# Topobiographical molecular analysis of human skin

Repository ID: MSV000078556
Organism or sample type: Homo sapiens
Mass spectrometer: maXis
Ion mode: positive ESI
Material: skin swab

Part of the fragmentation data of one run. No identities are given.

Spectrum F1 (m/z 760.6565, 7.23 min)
mass/charge,abundance %
117.0905,11
133.0874,24
175.0959,10
177.1129,10
221.1391,14
241.2517,18
265.1693,10
285.2827,16
309.1900,9
329.3015,8
353.2107,14
397.2482,11
449.2960,15
461.3945,8
547.3332,11
743.5553,100
744.5520,47
745.5576,15

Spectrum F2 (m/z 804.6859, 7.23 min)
mass/charge,abundance %
117.0926,27
133.0870,49
177.1115,36
184.0767,22
206.1088,26
212.1320,29
252.0867,23
283.1776,22
285.2819,36
309.1964,27
337.1139,30
425.3818,23
437.2650,23
483.1344,28
492.3816,24
531.5525,26
787.5768,100
788.5842,32

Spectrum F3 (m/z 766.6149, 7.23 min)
mass/charge,abundance %
179.9861,14
231.8709,16
243.1240,15
289.2251,19
307.2313,15
337.1051,18
366.1413,18
414.3095,15
441.3739,16
449.2530,19
449.3057,30
457.3676,16
513.6772,20
526.2896,14
745.5615,14
749.1249,14
762.5873,36
763.5806,100

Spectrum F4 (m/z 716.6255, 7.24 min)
mass/charge,abundance %
133.0867,32
177.1129,19
178.1121,5
197.2277,5
221.1402,18
241.2539,6
265.1672,5
285.2760,13
309.1901,14
329.3058,22
353.2155,5
371.2188,6
397.2442,8
441.2820,5
503.3026,11
699.5262,100
700.5267,42
701.5321,13

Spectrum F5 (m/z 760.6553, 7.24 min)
mass/charge,abundance %
111.1147,11
133.0842,29
139.1510,11
197.2325,11
201.1355,11
219.1297,18
245.1400,13
285.2709,17
309.1891,16
330.3139,22
365.1236,19
397.2399,16
449.2983,20
453.2524,12
485.2998,12
743.5491,100
744.5580,40
758.5134,13

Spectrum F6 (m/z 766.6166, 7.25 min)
mass/charge,abundance %
109.1015,59
145.0999,59
273.0882,68
306.1693,62
337.1073,59
365.1416,59
373.9444,59
450.2969,100
494.2493,76
651.2780,65
665.4802,56
721.5865,62
747.4639,50
762.5801,94
763.4669,38
763.5894,59

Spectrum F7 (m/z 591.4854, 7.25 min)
mass/charge,abundance %
119.0824,9
145.1029,7
157.0995,8
158.1029,8
168.1059,11
175.1105,8
175.1511,7
199.0852,8
205.1878,7
217.1593,7
362.1323,9
411.3620,100
412.3693,26
413.4445,9
429.3858,8
485.2692,8
488.8276,8
589.4311,12

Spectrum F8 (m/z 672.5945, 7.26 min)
mass/charge,abundance %
127.1457,7
133.0839,15
177.1130,19
197.2249,6
221.1372,11
241.2481,9
265.1650,10
266.1647,6
285.2802,16
286.2816,7
309.1885,12
329.3067,9
397.2394,7
459.2799,15
567.4570,6
655.4976,100
656.4999,46
657.5001,7

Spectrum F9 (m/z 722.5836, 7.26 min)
mass/charge,abundance %
149.1196,54
188.0877,42
269.1140,46
293.2012,44
301.1673,48
365.1282,44
380.1598,42
440.3300,44
466.8725,44
499.0299,56
607.0602,44
669.4300,44
698.7831,48
711.8990,46
718.5532,100
719.5599,85
720.4558,44
720.8549,46

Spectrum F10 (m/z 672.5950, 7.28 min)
mass/charge,abundance %
133.0870,18
163.0744,5
177.1108,14
197.2273,4
205.1499,4
221.1383,9
265.1637,4
285.2798,15
315.1237,7
329.3080,21
331.3142,5
435.3629,6
459.2762,7
655.4983,100
656.5046,32
657.5042,7

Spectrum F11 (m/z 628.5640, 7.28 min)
mass/charge,abundance %
131.0691,6
133.0868,9
175.0958,5
177.1130,9
197.2268,8
221.1369,12
265.1626,8
285.2780,8
286.2894,5
309.1894,7
329.3077,13
415.2519,13
593.4751,5
611.4725,100
612.4762,32
613.4722,11

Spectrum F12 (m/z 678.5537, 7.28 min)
mass/charge,abundance %
337.1052,68
338.1072,9
339.1126,6
365.1351,100
366.1397,23
675.5377,4

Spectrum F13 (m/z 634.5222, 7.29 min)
mass/charge,abundance %
165.0881,42
185.1328,37
286.2807,42
293.2455,37
295.1621,39
321.1256,40
337.0991,100
337.1539,39
365.1328,72
366.1372,65
431.1252,40
439.8338,47
447.2450,60
483.3353,37
492.7609,42
564.6190,42
631.5117,44
632.7251,42

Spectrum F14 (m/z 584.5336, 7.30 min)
mass/charge,abundance %
117.0926,4
133.0859,27
177.1110,7
221.1366,8
265.1622,6
285.2793,15
329.3079,14
371.2277,18
372.2307,4
479.3960,7
567.4463,100
568.4488,32
569.4480,13

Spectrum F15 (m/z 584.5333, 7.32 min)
mass/charge,abundance %
133.0858,29
177.1115,12
221.1360,7
265.1628,6
285.2785,17
329.3042,14
371.2271,17
523.4178,5
567.4460,100
568.4493,30
569.4490,5

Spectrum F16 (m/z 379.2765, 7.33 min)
mass/charge,abundance %
105.0325,9
202.0614,4
203.0727,8
204.0789,12
232.0760,30
233.0795,5
250.0870,100
251.0892,14
334.1644,5
362.2118,5

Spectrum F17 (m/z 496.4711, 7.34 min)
mass/charge,abundance %
133.0858,28
177.1118,14
195.1231,6
197.2250,7
239.1489,4
241.2526,4
283.1755,35
285.2795,18
286.2818,4
329.3079,5
330.3115,6
391.3413,7
435.3664,7
479.3940,100
480.3973,34
481.3980,8

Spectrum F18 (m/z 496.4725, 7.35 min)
mass/charge,abundance %
133.0855,12
177.1117,11
197.2240,4
221.1386,5
283.1746,28
285.2782,13
329.3038,6
479.3947,100
480.3959,35
481.4018,4

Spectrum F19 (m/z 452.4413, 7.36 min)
mass/charge,abundance %
133.0857,33
177.1130,7
195.1216,5
197.2264,7
239.1489,41
240.1490,4
241.2474,4
285.2773,11
329.3063,8
347.3080,5
435.3672,100
436.3706,29
437.3747,9

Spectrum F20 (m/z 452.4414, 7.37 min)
mass/charge,abundance %
133.0856,19
177.1122,11
239.1484,31
285.2794,7
329.3043,4
435.3675,100
436.3703,19
437.3765,5

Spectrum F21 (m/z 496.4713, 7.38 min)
mass/charge,abundance %
131.0885,5
133.0831,16
156.1093,4
177.1108,26
197.0761,4
221.1382,6
225.1091,4
241.2492,7
265.1615,5
283.1761,34
284.1810,7
285.2750,9
329.3042,7
391.3470,5
473.7972,5
479.3923,100
480.4010,34
481.3962,9

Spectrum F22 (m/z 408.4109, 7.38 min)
mass/charge,abundance %
133.0862,13
141.1665,4
177.1130,15
195.1232,40
197.2281,4
285.2791,8
391.3410,100
392.3473,20
393.3512,8

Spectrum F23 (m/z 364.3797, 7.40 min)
mass/charge,abundance %
107.0709,6
125.1333,5
133.0872,20
135.1163,7
151.0963,100
152.0983,9
155.1803,6
165.0856,5
197.2314,8
198.2250,6
213.1408,5
233.0834,5
243.0985,12
285.2834,14
300.9319,6
302.0435,5
347.3157,72
348.3140,21

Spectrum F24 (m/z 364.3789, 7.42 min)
mass/charge,abundance %
105.0366,11
107.0687,11
126.1351,10
128.9868,11
133.0854,25
139.1509,13
141.1657,10
147.1234,10
151.0975,88
152.0944,10
195.1244,17
257.7974,13
285.2812,12
293.1025,10
318.1895,10
347.3156,100
348.3152,14
362.2987,11

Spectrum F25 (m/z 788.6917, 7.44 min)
mass/charge,abundance %
115.1104,49
119.0866,32
173.1505,100
217.1856,28
231.1925,73
232.1917,30
249.2001,31
251.1026,28
268.8955,28
347.2802,31
365.1369,55
385.3719,30
411.3199,38
486.8337,30
604.3444,30
725.3561,38
729.3992,35
771.5762,38

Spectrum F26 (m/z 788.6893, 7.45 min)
mass/charge,abundance %
132.9916,23
137.0995,27
163.1093,22
173.1528,100
184.9301,23
189.1609,23
219.0945,27
222.1272,24
254.1459,28
265.1647,26
333.2410,24
347.2716,30
375.2144,23
400.8117,23
483.3354,23
512.3173,30
563.3821,24
761.8795,27

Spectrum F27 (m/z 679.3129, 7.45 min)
mass/charge,abundance %
337.1046,56
338.1087,14
365.1360,100
366.1388,26
367.1375,6

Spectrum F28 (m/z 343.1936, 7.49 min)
mass/charge,abundance %
104.9389,8
105.0333,57
106.0355,5
109.1037,5
163.0755,100
164.0790,22
165.0820,5
191.1817,5
255.9018,5
324.0935,7

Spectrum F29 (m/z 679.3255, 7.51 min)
mass/charge,abundance %
337.1054,54
338.1087,16
365.1362,100
366.1399,27
367.1424,10

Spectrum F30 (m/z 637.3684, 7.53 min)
mass/charge,abundance %
95.0859,30
129.0660,26
147.1163,54
151.0144,25
169.0767,24
227.0431,46
229.0610,25
239.0493,24
260.9863,25
325.1179,29
325.1899,25
337.0253,82
365.1344,24
393.0900,31
393.1508,32
407.3783,27
468.8210,26
581.2402,100

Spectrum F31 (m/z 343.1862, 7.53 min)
mass/charge,abundance %
105.0344,26
106.0367,5
163.0754,100
164.0806,14
165.0755,5
168.9836,5
277.2769,5
285.0275,5
323.1492,5
325.0928,5
327.3011,5

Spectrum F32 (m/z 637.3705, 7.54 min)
mass/charge,abundance %
91.0525,34
104.0629,39
147.1162,33
163.0150,67
190.1137,33
195.1357,42
227.0493,33
249.0341,33
322.2562,34
325.2289,44
337.0216,64
337.1055,48
338.1275,36
365.1324,34
393.0876,38
547.9030,36
570.3833,36
581.2391,100

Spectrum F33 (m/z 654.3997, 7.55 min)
mass/charge,abundance %
93.0708,6
228.1321,4
255.1834,5
261.1185,5
307.0258,4
310.1691,4
323.1741,4
337.0251,14
337.1050,100
338.1105,35
339.1093,12
365.1352,4
623.3038,6
637.3032,16
638.3097,14
639.4604,9
651.5219,4
652.5091,5

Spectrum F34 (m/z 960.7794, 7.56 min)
mass/charge,abundance %
97.0639,10
129.0715,9
143.0810,9
175.1538,8
177.1143,10
189.9137,8
265.2632,8
309.2783,100
310.2819,22
339.3004,9
377.2699,9
407.2137,9
473.3174,8
622.5844,8
813.6006,13
943.6624,12
945.6645,10
958.6317,13

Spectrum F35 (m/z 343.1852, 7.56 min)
mass/charge,abundance %
83.8859,7
105.0332,53
106.0371,8
161.1334,6
163.0484,7
163.0751,100
164.0768,22
165.0790,6
174.9986,6
180.0074,5
307.1931,6
327.2040,7
341.2625,7

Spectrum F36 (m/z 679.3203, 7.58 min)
mass/charge,abundance %
337.1044,58
338.1056,14
365.1365,100
366.1398,25
367.1454,5

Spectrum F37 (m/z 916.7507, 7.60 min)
mass/charge,abundance %
138.0884,25
155.9853,23
247.9342,21
248.2411,23
249.9293,23
299.9328,27
309.2795,100
321.9328,33
342.9248,31
451.9502,24
453.9471,23
454.9345,23
565.9655,23
677.9871,38
679.0590,21
789.9975,92
858.3661,22
899.6262,26

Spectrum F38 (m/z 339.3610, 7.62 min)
mass/charge,abundance %
135.1146,6
149.1313,4
163.0753,12
171.1356,4
321.3162,9
337.1054,100

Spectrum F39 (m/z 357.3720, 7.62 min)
mass/charge,abundance %
95.0860,7
105.0336,27
135.1169,11
163.0747,100
163.1511,6
167.1422,8
177.1624,9
181.1547,6
185.1556,6
191.1845,6
213.1846,7
223.2111,7
241.2152,7
303.3036,8
304.3098,8
321.3191,14
322.3175,8
355.2802,8

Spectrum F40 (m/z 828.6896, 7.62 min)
mass/charge,abundance %
95.0848,7
97.0992,9
161.1273,6
173.1517,11
189.1337,5
215.1748,6
231.1924,6
309.2787,100
310.2824,17
337.1056,6
366.1276,6
367.1364,6
375.0991,6
435.2886,5
586.3676,6
811.5800,17
812.5820,8
825.9672,9

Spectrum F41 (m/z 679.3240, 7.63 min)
mass/charge,abundance %
337.1047,49
338.1056,13
365.1366,100
366.1410,21
367.1401,6

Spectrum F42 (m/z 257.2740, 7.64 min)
mass/charge,abundance %
99.0780,36
103.0748,100
104.0812,35
107.0862,68
111.1154,53
115.0769,35
115.1132,33
117.0930,29
118.0908,33
123.1145,31
125.1013,36
131.1043,29
159.1474,33
163.0783,80
201.2007,31
205.1936,48
215.1967,61
233.2201,33

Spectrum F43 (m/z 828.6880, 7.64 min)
mass/charge,abundance %
115.1134,11
121.1043,10
165.1649,10
173.1539,22
226.0588,10
231.1570,11
231.1943,24
251.1942,10
263.2336,10
280.1812,10
309.2796,100
310.2841,25
468.3303,11
513.3484,10
547.4052,10
811.5776,31
812.5847,13
826.1017,10

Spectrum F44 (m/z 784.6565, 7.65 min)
mass/charge,abundance %
112.0837,6
133.0897,7
135.1001,6
135.1209,6
177.1249,6
179.1043,6
221.1919,7
247.9403,6
291.2031,6
292.7591,7
295.1930,10
309.2772,100
310.2813,31
317.6969,7
337.1004,7
351.1691,7
767.5510,26
770.5916,6

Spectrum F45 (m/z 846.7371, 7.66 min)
mass/charge,abundance %
161.1422,22
163.9890,20
173.1511,40
231.1956,100
255.0626,22
263.0335,19
291.2090,20
313.2018,21
331.1898,20
361.1568,19
365.1218,20
371.0971,20
507.2893,20
535.3222,21
597.5020,23
829.6314,36
830.6408,31
831.6879,22

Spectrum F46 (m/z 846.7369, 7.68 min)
mass/charge,abundance %
115.1098,28
173.1510,100
175.1352,36
225.0403,33
231.1963,54
232.1917,29
289.2362,38
291.2265,32
307.9632,28
338.0157,34
347.2862,32
352.2611,28
365.1348,30
366.1422,30
427.3107,34
469.3499,28
509.1086,28
600.4405,28

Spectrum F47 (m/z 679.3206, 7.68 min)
mass/charge,abundance %
337.1045,63
338.1082,16
365.1353,100
366.1400,37
367.1346,8

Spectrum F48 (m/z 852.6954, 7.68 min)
mass/charge,abundance %
145.0974,46
173.1569,54
199.1103,46
228.9945,59
314.9490,48
365.2639,59
381.9021,50
454.3744,46
505.3384,48
609.4528,50
675.9785,52
695.9685,46
809.3801,50
841.9591,46
848.6622,100
849.5103,52
849.6183,72
850.7044,57

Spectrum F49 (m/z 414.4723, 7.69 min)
mass/charge,abundance %
95.0863,11
117.0873,11
129.9846,10
163.1473,10
174.8933,11
193.1162,10
199.1273,12
225.1628,10
233.0712,10
239.2438,12
254.8848,11
332.2653,11
366.4037,18
376.3550,10
378.4084,27
396.4174,100
397.4237,38
412.3429,11

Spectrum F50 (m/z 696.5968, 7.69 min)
mass/charge,abundance %
95.0839,6
121.1108,9
133.0856,7
224.1317,6
231.0541,7
289.2588,6
309.2800,100
310.2837,20
337.0986,6
338.1058,7
353.0818,9
381.1117,15
450.1677,6
465.3702,6
565.3799,8
660.3918,7
679.4937,11
680.5070,15

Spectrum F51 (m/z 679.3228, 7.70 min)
mass/charge,abundance %
337.1049,58
338.1096,12
365.1365,100
366.1397,32

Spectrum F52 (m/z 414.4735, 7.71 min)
mass/charge,abundance %
95.0859,11
99.1156,13
119.0868,11
163.0712,10
178.0920,14
193.1577,10
193.2020,14
237.1441,11
279.2734,14
313.2018,11
319.3327,16
335.7282,10
337.1577,12
352.3821,21
366.4044,11
378.4186,21
396.4200,100
397.4301,23

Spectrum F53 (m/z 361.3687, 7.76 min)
mass/charge,abundance %
105.0337,35
163.0749,100
164.0790,16

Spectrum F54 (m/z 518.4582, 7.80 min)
mass/charge,abundance %
107.0863,10
125.0967,14
172.9977,10
177.0884,14
221.0796,9
227.1294,64
228.1291,12
245.0468,9
245.1390,100
246.1414,21
255.2375,10
313.2739,84
313.3778,9
314.2794,23
331.3384,9
483.3655,83
484.3760,15
515.3617,19

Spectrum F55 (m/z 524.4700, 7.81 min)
mass/charge,abundance %
131.0864,55
133.0855,52
213.2223,52
262.9434,48
269.8683,55
270.9995,64
278.8949,48
337.1011,61
479.3942,100
480.3898,84
497.4018,48
507.4122,95
508.4042,50
509.4022,57
521.3481,61
521.3705,55
522.4050,91
522.5952,59

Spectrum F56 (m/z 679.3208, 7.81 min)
mass/charge,abundance %
337.1060,54
338.1104,11
365.1359,100
365.1865,5
366.1394,29

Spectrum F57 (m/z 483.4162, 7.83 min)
mass/charge,abundance %
107.0821,35
109.1016,60
123.1123,32
125.0946,54
141.1116,100
169.0870,42
171.0991,63
173.0839,32
189.1143,72
227.1246,100
240.9866,40
281.1971,37
365.7129,35
418.3297,32
437.3732,32
460.3659,43
462.1022,34
466.3733,35

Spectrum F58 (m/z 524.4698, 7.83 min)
mass/charge,abundance %
117.0689,35
161.0969,35
210.0464,30
221.1357,30
225.2464,32
229.0880,30
229.1602,37
283.1740,59
310.1551,30
340.2165,32
365.1367,38
366.1312,33
385.2552,43
479.4043,70
507.3747,33
521.2209,38
521.3425,75
522.3503,100

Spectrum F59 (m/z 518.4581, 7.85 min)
mass/charge,abundance %
95.0820,4
97.1008,5
109.1037,4
125.0984,5
189.1120,7
227.1283,58
228.1303,13
229.1392,4
245.0686,4
245.1373,25
246.1467,5
313.2754,27
314.2784,17
481.3439,6
483.3667,100
484.3689,35
498.9948,5

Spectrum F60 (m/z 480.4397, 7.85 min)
mass/charge,abundance %
125.0951,52
133.0868,33
134.1083,18
137.1344,18
146.1028,16
173.1284,18
178.1159,16
189.1147,19
227.1258,75
228.1351,33
239.1516,53
239.2419,23
329.3062,17
331.9466,16
399.7577,17
402.0706,17
435.3723,100
436.3665,31

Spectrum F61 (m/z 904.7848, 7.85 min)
mass/charge,abundance %
115.1089,73
173.1528,100
174.1566,70
184.0740,73
236.2173,82
249.2067,70
324.9709,64
347.2704,49
355.9430,58
405.3319,67
406.3356,61
417.1228,73
461.7363,64
481.3727,49
632.4155,61
694.9628,79
888.6798,79
901.5662,58

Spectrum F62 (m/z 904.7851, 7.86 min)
mass/charge,abundance %
115.1112,40
159.1372,22
173.1561,100
187.1130,23
209.9745,21
231.1969,58
233.1625,24
265.1629,22
289.2337,57
291.2064,21
305.2066,22
337.1015,29
338.1168,26
349.2531,32
365.1348,21
547.9544,22
887.6492,37
900.6803,32

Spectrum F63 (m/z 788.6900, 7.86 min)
mass/charge,abundance %
128.0539,50
133.0903,52
171.1070,64
189.1173,60
205.1197,52
253.1328,48
314.0293,52
331.2190,69
353.2326,52
365.1261,67
397.2297,50
448.3182,52
478.3439,48
771.5781,100
772.5592,52
772.6029,93
786.2899,52
786.5317,95

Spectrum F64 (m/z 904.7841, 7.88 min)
mass/charge,abundance %
115.0833,34
115.1109,91
143.0690,32
159.1346,30
167.0816,45
173.1537,100
174.1614,49
231.1949,92
232.1980,44
249.1953,30
289.2376,44
337.1040,35
348.2727,34
405.3126,31
433.0471,39
570.0224,32
887.6646,64
888.6704,30

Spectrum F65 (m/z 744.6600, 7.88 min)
mass/charge,abundance %
117.0883,41
133.0874,44
173.1597,46
221.1386,37
221.9820,44
301.1458,43
325.0926,41
337.1050,67
338.1184,41
423.3666,43
462.1036,39
468.8251,44
484.2406,44
493.3570,41
710.5844,41
727.5621,87
728.5551,100
729.5673,56

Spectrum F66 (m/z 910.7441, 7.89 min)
mass/charge,abundance %
173.1466,42
175.1432,39
184.8841,44
242.9504,35
258.0210,35
279.0973,46
293.2252,35
331.2043,37
337.1141,42
338.1038,37
414.8033,44
450.3282,39
474.3645,37
498.9857,37
713.6138,40
833.7592,39
906.6918,100
907.6920,70

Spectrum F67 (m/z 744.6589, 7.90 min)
mass/charge,abundance %
126.1039,29
133.0833,26
159.1370,27
205.1337,26
219.0238,26
221.1406,44
232.1858,35
233.1758,42
239.1475,26
253.1358,26
254.8785,29
257.1148,29
312.1926,27
313.3072,40
323.1704,29
405.3180,32
727.5638,100
728.5714,35

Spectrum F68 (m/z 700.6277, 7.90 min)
mass/charge,abundance %
105.0336,69
107.0862,20
133.0869,36
133.1062,24
163.0756,27
171.1224,21
177.1119,43
219.1268,24
327.2002,25
335.1636,25
337.1020,43
353.2211,22
357.3358,23
419.3670,30
459.2787,23
683.5296,100
684.5320,41
693.4485,21

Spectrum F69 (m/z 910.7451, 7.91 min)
mass/charge,abundance %
147.1041,76
211.0156,50
211.1225,63
272.1493,50
327.9306,50
361.2400,50
365.1329,47
418.8705,50
421.3155,53
537.2513,53
571.3806,71
789.0513,63
898.6834,68
906.6382,58
906.7052,100
906.7806,63
907.3029,58
907.7059,53

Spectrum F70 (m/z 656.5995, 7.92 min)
mass/charge,abundance %
134.0944,13
149.0978,14
205.1366,17
233.1714,13
265.1627,14
269.2805,13
283.8336,12
294.1894,13
313.3098,27
339.1024,11
347.3197,11
411.3356,12
415.2304,13
597.4097,13
619.5318,14
639.5063,100
640.4998,33
641.5300,14

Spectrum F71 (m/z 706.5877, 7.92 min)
mass/charge,abundance %
365.1349,100
366.1380,20

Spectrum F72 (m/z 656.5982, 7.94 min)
mass/charge,abundance %
117.0904,15
133.0834,19
141.1611,8
177.1101,26
221.1406,16
265.1643,15
309.1906,11
310.2461,7
313.3116,16
314.3139,17
339.1021,8
340.1174,8
357.3389,14
415.2434,13
551.4467,8
639.5058,100
640.5077,45
641.5081,20

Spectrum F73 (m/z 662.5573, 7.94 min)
mass/charge,abundance %
119.0889,44
145.1270,100
199.0909,42
233.1714,40
249.1187,40
289.2385,48
315.2864,42
322.1562,40
333.2990,40
337.1021,40
338.1001,46
351.2547,46
365.1407,42
369.2381,54
385.3683,40
457.3250,42
635.9700,42
659.5333,52

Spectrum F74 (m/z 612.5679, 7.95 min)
mass/charge,abundance %
133.0870,15
177.1142,6
221.1396,8
265.1655,9
309.1887,6
313.3108,22
327.2023,4
353.2265,4
357.3354,9
371.2284,27
372.2284,4
507.4250,7
508.4321,5
595.4778,100
595.5662,4
596.4767,40
597.4867,11
